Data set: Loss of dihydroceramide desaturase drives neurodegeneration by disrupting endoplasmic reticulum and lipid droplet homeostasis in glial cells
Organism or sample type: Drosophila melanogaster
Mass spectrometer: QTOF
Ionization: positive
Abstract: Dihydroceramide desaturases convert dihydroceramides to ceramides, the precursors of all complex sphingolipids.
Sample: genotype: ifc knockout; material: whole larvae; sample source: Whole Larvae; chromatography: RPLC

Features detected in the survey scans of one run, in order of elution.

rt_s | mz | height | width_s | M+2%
667 | 220.935 | 6.6e3 | 414 | -
667 | 595.208 | 2.0e3 | 11 | -
667 | 57.070 | 2.3e3 | 16 | -
667 | 95.085 | 1.6e3 | 8 | -
667 | 361.223 | 1.4e3 | 12 | -
668 | 813.718 | 1.8e3 | 9 | -
668 | 398.275 | 1.8e3 | 11 | -
669 | 571.431 | 2.5e3 | 8 | -
670 | 368.425 | 4.4e3 | 173 | -
671 | 647.569 | 1.7e3 | 38 | -
672 | 425.214 | 3.7e3 | 10 | -
674 | 549.918 | 1.6e3 | 9 | -
675 | 549.417 | 1.9e3 | 14 | -
676 | 236.902 | 1.4e3 | 55 | -
677 | 336.326 | 4.0e3 | 6 | -
679 | 648.460 | 8.3e3 | 8 | 12
679 | 214.919 | 1.7e3 | 71 | -
680 | 429.212 | 4.3e3 | 5 | 13
680 | 635.991 | 1.5e3 | 21 | -
682 | 655.205 | 2.5e3 | 6 | 50
682 | 527.405 | 1.8e3 | 10 | -
682 | 123.093 | 1.5e3 | 6 | -
682 | 371.101 | 1.9e3 | 6 | -
682 | 369.428 | 1.8e3 | 119 | -
683 | 649.124 | 2.3e3 | 6 | -
685 | 701.619 | 2.4e3 | 6 | -
685 | 802.739 | 1.4e3 | 7 | -
686 | 505.390 | 1.7e3 | 5 | -
686 | 453.229 | 2.0e3 | 62 | -
691 | 401.342 | 2.0e3 | 7 | -
692 | 458.420 | 3.6e3 | 6 | -
695 | 239.225 | 7.1e3 | 104 | -
695 | 635.490 | 1.8e3 | 21 | -
698 | 225.209 | 3.3e3 | 107 | -
699 | 484.436 | 8.4e3 | 9 | -
700 | 94.040 | 1.5e3 | 13 | -
701 | 485.440 | 3.0e3 | 9 | -
701 | 579.449 | 2.3e3 | 6 | -
702 | 391.285 | 7.3e3 | 7 | -
702 | 413.267 | 5.9e3 | 7 | -
